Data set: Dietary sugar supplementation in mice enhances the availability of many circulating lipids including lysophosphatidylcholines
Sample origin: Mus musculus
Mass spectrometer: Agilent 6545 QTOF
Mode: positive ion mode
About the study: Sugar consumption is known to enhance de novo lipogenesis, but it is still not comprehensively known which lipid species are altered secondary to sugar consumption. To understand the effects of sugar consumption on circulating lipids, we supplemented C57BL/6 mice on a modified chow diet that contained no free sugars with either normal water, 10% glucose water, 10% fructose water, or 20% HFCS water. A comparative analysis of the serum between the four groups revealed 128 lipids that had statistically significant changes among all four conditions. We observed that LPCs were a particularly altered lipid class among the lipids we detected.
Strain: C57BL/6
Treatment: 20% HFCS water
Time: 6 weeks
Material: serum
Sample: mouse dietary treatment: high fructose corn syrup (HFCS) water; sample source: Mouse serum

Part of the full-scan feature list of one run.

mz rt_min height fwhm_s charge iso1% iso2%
1294.1 24.39 1.3e3 4 1 97 -
256.3 24.39 8.9e2 10 - - -
730.7 24.39 4.0e2 5 - - -
886.8 24.39 3.8e2 3 - - -
207.2 24.40 1.6e3 2 1 20 -
151.1 24.40 1.5e3 3 - - -
283.3 24.40 9.6e2 2 - - -
1057.0 24.40 5.1e2 2 - - -
1056.0 24.40 4.2e2 3 - - -
395.4 24.40 4.2e2 5 - - -
391.3 24.40 3.5e2 6 - - -
301.3 24.41 5.5e2 8 - - -
623.6 24.41 4.3e2 4 - - -
300.3 24.41 4.1e2 4 - - -
261.3 24.42 1.9e3 6 - - -
151.1 24.42 1.7e3 2 - - -
245.2 24.42 1.7e3 6 1 19 -
159.1 24.42 1.3e3 7 - - -
836.7 24.42 5.3e2 2 - - -
313.3 24.43 1.4e3 8 1 29 -
235.2 24.43 1.1e3 5 - - -
299.3 24.43 1.1e3 7 - - -
187.1 24.43 9.6e2 7 - - -
647.6 24.43 5.7e2 4 - - -
663.5 24.43 5.7e2 13 1 54 -
736.7 24.43 4.6e2 2 - - -
164.2 24.43 4.1e2 5 - - -
1323.2 24.43 3.1e2 4 - - -
207.2 24.44 1.8e3 4 - - -
221.2 24.44 1.7e3 6 - - -
173.1 24.44 8.4e2 5 - - -
1315.2 24.44 6.5e2 4 1 97 -
255.2 24.44 5.6e2 8 - - -
737.7 24.44 4.8e2 5 - - -
195.1 24.44 3.3e2 7 - - -
1320.2 24.45 1.7e3 8 1 99 -
285.3 24.45 1.1e3 8 - - -
271.2 24.45 8.7e2 6 - - -
194.2 24.45 6.7e2 4 - - -
327.3 24.45 6.3e2 6 - - -
262.3 24.45 3.4e2 3 - - -
244.2 24.46 1.4e3 6 - - -
150.1 24.46 8.4e2 8 - - -
234.2 24.46 7.8e2 5 - - -
838.8 24.46 4.7e2 4 - - -
151.1 24.47 1.6e3 2 - - -
204.2 24.47 6.2e2 7 - - -
563.5 24.47 5.9e2 4 - - -
241.2 24.47 4.4e2 6 - - -
537.5 24.48 3.7e2 4 - - -
837.8 24.49 1.3e3 5 - - -
1322.2 24.49 8.9e2 8 - - -
810.8 24.49 4.2e2 2 - - -
672.6 24.50 1.5e3 4 - - -
1346.2 24.52 1.5e3 6 1 99 -
701.6 24.52 4.5e2 5 - - -
482.4 24.52 3.1e2 8 - - -
367.3 24.52 6.4e2 12 - - -
880.8 24.53 1.3e3 3 1 59 -
990.9 24.54 1.6e3 10 - - -
1017.0 24.54 1.2e3 11 - - -
1029.0 24.54 1.1e3 6 1 64 -
990.9 24.54 5.2e2 5 - - -
792.6 24.54 3.5e2 13 - - -
700.4 24.54 3.4e2 5 - - -
1034.9 24.55 7.8e2 5 1 63 -
723.6 24.55 7.3e2 6 1 61 -
950.9 24.55 7.1e2 5 1 77 -
880.8 24.56 1.0e3 3 1 75 -
937.8 24.56 4.1e2 4 - - -
911.8 24.56 4.0e2 3 - - -
1043.0 24.56 4.0e2 10 - - -
438.4 24.56 3.8e2 11 - - -
283.3 24.57 1.0e3 4 - - -
984.9 24.57 5.2e2 7 1 83 -
1008.9 24.57 8.9e2 5 1 89 -
914.9 24.57 4.8e2 13 - - -
713.6 24.58 7.3e2 7 - - -
478.4 24.58 4.2e2 4 - - -
744.6 24.59 8.4e2 2 1 59 -
765.6 24.60 3.7e2 12 - - -
851.8 24.60 3.2e2 3 - - -
1360.2 24.61 1.0e3 3 1 88 -
1334.2 24.61 5.7e2 4 1 121 -
502.4 24.61 3.7e2 9 - - -
283.3 24.62 1.3e3 8 - - -
382.4 24.62 6.8e2 5 - - -
876.8 24.62 5.1e2 9 1 72 -
1322.2 24.62 4.2e2 3 1 104 -
894.8 24.62 3.5e2 6 - - -
1033.0 24.62 3.4e2 3 - - -
685.6 24.64 1.8e3 5 1 44 -
946.9 24.64 1.6e3 6 1 70 -
1349.2 24.64 7.8e2 4 1 38 -
281.3 24.64 5.0e2 4 - - -
663.5 24.64 3.1e2 3 - - -
381.4 24.65 1.8e3 6 - - -
920.9 24.66 1.6e3 6 1 63 28
972.9 24.66 7.2e2 6 1 70 -
915.9 24.66 4.0e2 5 - - -
673.6 24.66 1.0e3 5 - - -
714.6 24.66 8.7e2 12 - - -
515.4 24.66 8.3e2 10 - - -
263.2 24.66 3.6e2 5 - - -
832.8 24.67 5.9e2 5 1 72 -
941.9 24.67 5.2e2 5 - - -
952.9 24.67 3.4e2 2 - - -
902.9 24.67 3.3e2 2 - - -
1010.9 24.67 3.3e2 4 - - -
711.6 24.68 7.7e2 4 1 64 -
858.8 24.68 4.6e2 4 1 74 -
1337.2 24.68 3.8e2 4 - - -
948.9 24.69 1.4e3 2 1 66 -
895.8 24.69 6.8e2 3 1 70 -
565.5 24.69 6.6e2 2 - - -
869.8 24.69 5.8e2 2 - - -
1001.0 24.69 3.9e2 3 - - -
917.9 24.70 1.6e3 6 1 38 -
974.9 24.70 1.3e3 4 1 77 25
307.3 24.70 6.5e2 6 - - -
908.9 24.70 4.7e2 8 - - -
591.6 24.71 1.2e3 5 - - -
677.6 24.71 1.2e3 5 1 44 -
986.9 24.71 1.1e3 7 1 69 -
942.9 24.71 6.8e2 6 1 61 -
674.6 24.71 5.6e2 15 - - -
566.6 24.71 5.3e2 4 - - -
672.4 24.71 3.8e2 24 - - -
1046.0 24.71 3.5e2 13 1 92 -
838.8 24.71 9.7e2 5 1 59 -
151.1 24.72 6.1e2 8 - - -
847.8 24.72 4.0e2 7 - - -
1031.0 24.74 5.9e2 10 1 82 -
313.3 24.75 1.4e3 5 1 28 -
151.1 24.75 1.2e3 5 - - -
1302.2 24.75 6.6e2 4 1 88 -
230.2 24.75 5.7e2 5 - - -
218.2 24.75 5.6e2 7 - - -
864.5 24.75 3.6e2 9 - - -
429.4 24.75 3.1e2 4 - - -
205.2 24.76 1.8e3 7 - - -
179.2 24.76 1.4e3 6 - - -
261.3 24.76 1.2e3 6 - - -
159.1 24.76 1.0e3 6 - - -
235.2 24.76 9.1e2 6 - - -
231.2 24.76 7.5e2 6 - - -
992.9 24.76 7.2e2 5 - - -
173.1 24.76 6.8e2 6 - - -
663.5 24.76 5.2e2 7 - - -
241.2 24.76 3.5e2 3 - - -
396.3 24.76 3.0e2 4 - - -
165.2 24.76 1.6e3 6 - - -
737.7 24.76 1.3e3 5 1 63 -
150.1 24.76 8.2e2 6 - - -
271.2 24.76 6.0e2 6 - - -
367.3 24.76 3.8e2 6 - - -
932.9 24.76 3.5e2 4 - - -
207.2 24.77 1.1e3 7 - - -
285.3 24.77 1.1e3 6 - - -
221.2 24.77 9.8e2 6 - - -
187.1 24.77 7.7e2 6 - - -
255.2 24.77 5.9e2 6 - - -
299.3 24.78 8.9e2 6 - - -
194.2 24.78 5.7e2 5 - - -
846.8 24.78 3.1e2 5 - - -
245.2 24.79 1.2e3 6 - - -
966.9 24.79 9.6e2 4 1 63 -
177.2 24.79 8.4e2 6 - - -
1293.2 24.79 6.7e2 5 1 104 -
993.9 24.80 6.7e2 8 1 91 -
438.4 24.81 4.5e2 15 - - -
689.6 24.82 3.3e2 4 - - -
904.9 24.83 6.5e2 7 1 74 -
625.6 24.83 3.2e2 3 - - -
529.4 24.84 5.1e2 5 - - -
1298.2 24.85 2.0e3 5 1 94 -
283.3 24.85 1.3e3 10 - - -
878.9 24.85 8.5e2 6 1 76 -
429.4 24.86 1.3e3 11 1 39 -
515.4 24.86 1.2e3 6 - - -
1272.2 24.86 4.8e2 4 1 114 -
948.9 24.86 1.1e3 6 1 64 -
968.9 24.87 3.2e2 7 - - -
974.9 24.88 9.1e2 6 1 67 -
1019.0 24.88 5.5e2 8 - - -
1045.0 24.88 4.7e2 6 - - -
788.5 24.88 3.5e2 6 - - -
942.9 24.88 3.3e2 4 - - -
283.3 24.89 1.8e3 4 - - -
860.8 24.89 1.0e3 5 1 63 -
930.9 24.89 5.0e2 5 1 78 -
886.9 24.89 4.1e2 4 1 68 -
482.4 24.89 3.2e2 9 - - -
904.9 24.90 5.3e2 4 - - -
876.8 24.90 4.3e2 9 - - -
257.3 24.90 3.5e2 18 - - -
526.4 24.90 3.1e2 23 - - -
834.8 24.90 8.1e2 4 1 64 -
1034.0 24.90 8.0e2 7 1 68 -
189.2 24.90 4.7e2 3 - - -
1338.2 24.90 4.6e2 3 - - -
1015.0 24.91 1.7e3 5 1 66 27
281.3 24.91 3.7e2 6 - - -
688.6 24.91 3.1e2 5 - - -
619.6 24.92 1.2e3 5 1 51 -
1029.0 24.92 7.0e2 5 1 61 -
1048.0 24.92 5.5e2 6 1 81 -
1340.2 24.92 5.0e2 5 - - -
591.6 24.92 4.4e2 3 - - -
936.6 24.92 4.3e2 68 - - -
239.2 24.92 4.3e2 5 - - -
1128.1 24.92 3.2e2 2 - - -
936.9 24.93 6.6e2 2 1 80 -
1352.2 24.93 6.1e2 3 1 75 -
970.9 24.93 5.6e2 6 1 85 -
901.9 24.93 5.2e2 4 1 57 -
594.6 24.93 5.2e2 4 - - -
301.3 24.93 3.5e2 5 - - -
687.6 24.93 3.2e2 3 - - -
923.8 24.94 1.3e3 5 1 57 -
897.8 24.94 1.1e3 5 1 66 -
671.7 24.94 9.9e2 5 - - -
875.9 24.94 6.0e2 7 1 69 -
1036.0 24.94 5.6e2 6 1 55 -
950.9 24.94 3.8e2 5 - - -
866.9 24.95 9.4e2 5 1 72 -
1341.2 24.95 3.7e2 4 - - -
700.4 24.95 3.5e2 13 - - -
653.6 24.95 3.4e2 5 - - -
265.3 24.95 3.4e2 5 - - -
593.6 24.96 1.1e3 5 - - -
1059.0 24.96 5.8e2 6 1 71 -
744.5 24.96 4.0e2 5 - - -
239.2 24.96 3.8e2 5 - - -
1033.0 24.97 6.1e2 7 - - -
908.6 24.97 3.1e2 11 - - -
1073.0 24.98 3.5e2 7 - - -
1047.0 24.99 3.4e2 10 - - -
980.6 24.99 3.3e2 3 - - -
874.9 25.00 4.8e2 5 - - -
715.6 25.00 4.0e2 10 - - -
848.8 25.00 3.8e2 4 1 83 -
932.9 25.02 7.0e2 5 1 90 -
906.9 25.03 1.1e3 5 1 57 -
239.2 25.05 6.3e2 3 - - -
892.5 25.05 4.8e2 70 - - -
473.4 25.05 3.7e2 7 - - -
696.7 25.07 1.8e3 8 1 50 -
862.9 25.07 1.1e3 7 1 63 -
820.5 25.07 3.2e2 3 - - -
888.9 25.09 5.2e2 5 1 74 -
227.2 25.09 5.1e2 129 - - -
959.0 25.09 4.4e2 4 - - -
515.4 25.10 1.1e3 12 - - -
226.2 25.10 3.1e2 4 - - -
1043.0 25.10 9.3e2 5 1 70 -
744.5 25.10 3.0e2 8 - - -
973.9 25.11 1.3e3 4 1 51 -
972.9 25.11 1.3e3 6 - - -
1057.0 25.11 3.4e2 4 - - -
1031.0 25.12 1.2e3 5 1 81 -
951.9 25.12 5.7e2 5 1 75 -
722.5 25.12 3.3e2 4 - - -
903.9 25.12 3.1e2 3 - - -
478.4 25.13 4.0e2 43 - - -
647.6 25.13 3.3e2 4 - - -
1195.1 25.14 1.2e3 5 1 87 -
1005.0 25.15 1.3e3 5 1 60 28
1033.0 25.15 3.6e2 4 - - -
175.1 25.15 3.1e2 3 - - -
810.6 25.15 3.0e2 4 - - -
836.6 25.15 3.0e2 13 - - -
925.9 25.15 4.8e2 5 1 65 -
161.1 25.16 5.9e2 7 - - -
429.4 25.16 5.0e2 23 - - -
1328.2 25.16 3.8e2 3 1 90 -
482.4 25.19 3.8e2 17 - - -
960.9 25.19 3.5e2 4 - - -
488.4 25.24 3.2e2 6 - - -
934.9 25.25 4.3e2 4 - - -
515.4 25.26 1.3e3 5 - - -
529.4 25.26 6.3e2 15 - - -
836.6 25.28 3.6e2 4 - - -
656.4 25.28 3.4e2 5 - - -
383.4 25.30 5.6e2 4 - - -
1045.0 25.32 1.0e3 5 1 57 -
974.9 25.32 9.8e2 6 1 78 -
948.9 25.33 6.6e2 5 1 95 -
239.2 25.34 5.1e2 20 - - -
977.0 25.34 3.2e2 4 - - -
1019.0 25.34 6.2e2 5 1 82 -
672.4 25.35 4.0e2 35 - - -
515.4 25.37 1.4e3 7 - - -
1263.2 25.37 1.3e3 5 1 90 -
836.6 25.37 3.3e2 2 - - -
473.4 25.38 3.6e2 21 - - -
678.5 25.48 3.1e2 6 - - -
908.6 25.55 3.3e2 12 - - -
805.5 25.55 3.0e2 5 - - -
478.4 25.58 3.6e2 6 - - -
515.4 25.59 1.1e3 10 - - -
1331.3 25.59 4.3e2 3 1 90 -
239.2 25.62 3.9e2 4 - - -
936.6 25.62 3.4e2 10 - - -
766.5 25.63 3.1e2 8 - - -
283.3 25.68 1.3e3 18 - - -
691.6 25.68 3.3e2 4 - - -
488.4 25.75 3.0e2 6 - - -
526.4 25.76 3.9e2 10 - - -
529.4 25.84 6.8e2 29 - - -
283.3 25.85 1.2e3 5 - - -
700.4 25.87 3.3e2 2 - - -
864.5 25.88 3.2e2 3 - - -
515.4 25.88 1.2e3 13 - - -
283.3 25.93 8.6e2 4 - - -
980.6 25.94 3.0e2 7 - - -
836.6 25.95 3.1e2 8 - - -
690.6 25.98 3.3e2 4 - - -
792.6 26.03 4.4e2 110 - - -
515.4 26.06 1.4e3 20 - - -
722.5 26.08 3.1e2 10 - - -
529.4 26.09 7.6e2 21 - - -
478.4 26.09 3.7e2 20 - - -
488.4 26.10 3.5e2 16 - - -
788.5 26.10 3.2e2 7 - - -
690.6 26.11 3.2e2 6 - - -
678.5 26.11 3.0e2 6 - - -
672.4 26.17 3.9e2 13 - - -
836.6 26.17 3.9e2 11 - - -
239.2 26.21 5.0e2 28 - - -
283.3 26.27 1.2e3 19 - - -
473.4 26.29 4.2e2 3 - - -
672.4 26.31 3.2e2 3 - - -
515.4 26.31 1.3e3 5 - - -
283.3 26.36 1.2e3 13 - - -
744.5 26.38 3.4e2 12 - - -
526.4 26.38 3.2e2 8 - - -
488.4 26.46 3.9e2 28 - - -
515.4 26.46 1.2e3 13 - - -
283.3 26.54 1.0e3 8 - - -
678.5 26.54 3.1e2 9 - - -
482.4 26.60 3.0e2 6 - - -
634.5 26.65 3.1e2 4 - - -
526.4 26.69 3.5e2 4 - - -
283.3 26.70 9.8e2 5 - - -
515.4 26.71 1.4e3 6 - - -
530.4 26.73 3.2e2 2 - - -
864.5 26.73 3.1e2 9 - - -
908.6 26.75 3.3e2 7 - - -
283.3 26.76 8.3e2 2 - - -
283.3 26.80 1.2e3 3 - - -
283.3 26.85 8.6e2 3 - - -
482.4 26.85 3.6e2 14 - - -
836.6 26.88 3.6e2 4 - - -
515.4 26.90 1.4e3 9 - - -
